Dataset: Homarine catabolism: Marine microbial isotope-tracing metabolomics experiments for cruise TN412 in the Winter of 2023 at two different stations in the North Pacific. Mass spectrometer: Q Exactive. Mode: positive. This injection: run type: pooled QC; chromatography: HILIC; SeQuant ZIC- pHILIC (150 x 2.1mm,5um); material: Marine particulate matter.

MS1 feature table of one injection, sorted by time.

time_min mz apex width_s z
24.52 654.779 3.6e4 5 -
24.55 80.980 1.9e5 14 -
24.55 140.082 1.6e5 53 -
24.55 124.087 1.5e5 51 -
24.55 137.984 1.4e5 16 -
24.55 103.051 6.6e4 71 -
24.55 163.033 5.6e4 7 -
24.55 128.118 4.9e4 7 -
24.56 99.056 1.6e5 67 -
24.56 98.991 1.4e5 16 -
24.56 160.023 1.2e5 84 -
24.56 217.107 5.4e4 77 -
24.56 127.076 4.5e4 6 -
24.56 139.112 4.0e4 4 -
24.56 102.067 3.8e4 34 -
24.56 229.073 3.6e4 65 -
24.58 140.017 8.7e4 12 -
24.58 142.004 6.7e4 29 -
24.58 100.051 5.5e4 73 -
24.58 101.060 3.1e4 62 -
24.60 96.053 9.6e4 77 -
24.60 444.851 3.9e4 7 -
24.60 107.086 3.5e4 27 -
24.61 83.038 1.3e5 25 -
24.61 83.536 1.2e5 67 -
24.61 125.082 6.6e4 12 -
24.61 88.051 4.9e4 52 -
24.61 141.996 4.3e4 6 -
24.63 212.074 2.1e5 79 -
24.63 86.061 1.9e5 110 -
24.63 79.019 8.4e4 40 -
24.63 91.042 5.8e4 120 -
24.63 142.061 5.8e4 9 -
24.64 136.950 2.5e5 19 -
24.64 530.814 2.4e5 8 -
24.64 128.878 1.1e5 5 -
24.66 374.858 2.5e5 22 -
24.66 217.089 1.8e5 101 -
24.66 129.031 1.7e5 6 -
24.66 90.526 1.6e5 16 -
24.66 242.914 1.1e5 10 -
24.66 129.334 7.2e4 7 -
24.66 161.999 6.6e4 11 -
24.67 84.056 2.9e5 34 -
24.67 294.906 2.5e5 22 -
24.67 77.039 1.8e5 60 -
24.67 111.092 1.1e5 36 -
24.67 203.956 1.0e5 10 -
24.67 89.071 8.5e4 4 -
24.67 229.950 7.2e4 4 -
24.67 116.071 7.0e4 56 -
24.67 73.532 6.5e4 7 -
24.67 127.048 6.3e4 11 -
24.67 442.863 5.9e4 8 -
24.69 83.061 1.8e5 52 -
24.69 87.056 1.8e5 49 -
24.69 70.066 1.2e5 8 -
24.69 440.830 9.1e4 6 -
24.69 102.055 6.9e4 20 -
24.70 113.071 2.7e5 94 -
24.70 126.103 2.0e5 13 -
24.70 122.071 1.3e5 9 -
24.72 293.909 2.4e5 15 -
24.72 382.867 2.3e5 11 -
24.72 95.044 1.1e5 13 -
24.72 125.071 1.0e5 50 -
24.72 349.881 9.3e4 6 -
24.72 169.980 9.0e4 8 -
24.73 332.901 2.0e5 18 -
24.73 233.112 1.6e5 71 -
24.75 570.808 2.9e5 20 -
24.75 100.076 2.0e5 125 -
24.75 129.334 1.9e5 14 -
24.76 93.022 2.0e5 70 -
24.76 359.881 2.0e5 19 -
24.76 676.776 1.0e5 8 -
24.78 110.072 2.0e5 6 -
24.78 885.797 1.9e5 14 -
24.78 334.865 1.5e5 14 -
24.78 117.066 9.7e4 7 -
24.80 529.358 1.6e5 6 -
24.80 97.077 1.4e5 43 -
24.81 258.054 2.5e5 18 -
24.83 128.876 2.1e5 10 -
24.83 124.032 1.0e5 9 -
24.84 72.081 2.0e5 118 -
24.84 186.957 1.5e5 13 -
24.84 129.062 1.4e5 16 -
24.86 129.335 2.5e5 7 -
24.86 128.574 2.3e5 15 -
24.87 277.098 2.6e5 13 -
24.87 813.774 2.5e5 10 -
24.87 215.088 1.8e5 10 -
24.87 100.076 1.5e5 8 -
24.87 217.089 1.5e5 8 -
24.89 895.785 2.7e5 17 -
24.90 238.068 1.9e5 15 -
24.90 529.858 1.8e5 4 -
24.90 233.112 1.6e5 9 -
24.90 61.048 1.1e5 9 -
24.93 790.822 2.5e5 6 -
24.93 582.340 2.0e5 6 -
24.93 677.312 1.3e5 7 -
24.96 101.071 1.8e5 4 -
